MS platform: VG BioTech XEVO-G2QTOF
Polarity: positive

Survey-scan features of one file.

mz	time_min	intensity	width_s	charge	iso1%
322.147	3.54	7.0e2	2	-	-
541.207	3.54	9.7e2	4	-	-
520.204	3.54	7.1e2	3	-	-
669.229	3.54	6.2e2	1	-	-
723.235	3.55	5.7e2	1	-	-
357.145	3.55	1.1e3	3	1	31
371.146	3.55	8.7e2	2	-	-
920.254	3.55	5.2e2	4	-	-
465.188	3.55	9.0e2	2	1	32
627.182	3.55	8.6e2	1	1	52
531.155	3.55	7.0e2	1	-	-
303.132	3.55	6.3e2	2	-	-
273.063	3.55	5.3e2	2	-	-
160.135	3.55	6.5e2	2	-	-
164.043	3.55	5.1e2	2	-	-
173.133	3.55	7.6e2	3	-	-
249.149	3.56	1.4e3	2	1	14
209.155	3.56	8.0e2	2	-	-
160.133	3.56	7.6e2	2	-	-
360.175	3.56	6.7e2	1	-	-
669.237	3.56	5.6e2	1	-	-
622.265	3.56	5.5e2	2	-	-
620.262	3.56	6.7e2	1	-	-
191.145	3.56	6.4e2	5	-	-
782.310	3.56	5.6e2	1	-	-
339.107	3.56	5.2e2	1	-	-
998.347	3.57	7.7e2	1	-	-
355.104	3.57	1.2e3	3	-	-
919.251	3.57	8.9e2	4	-	-
249.152	3.57	7.6e2	2	-	-
668.240	3.57	6.0e2	2	-	-
337.090	3.57	5.5e2	1	-	-
723.238	3.57	5.3e2	0	-	-
620.249	3.57	8.4e2	1	-	-
709.202	3.57	8.7e2	3	-	-
620.255	3.58	7.1e2	1	-	-
237.188	3.58	5.1e2	1	-	-
207.066	3.58	1.0e3	4	-	-
330.132	3.58	6.4e2	1	-	-
625.182	3.58	1.0e3	1	-	-
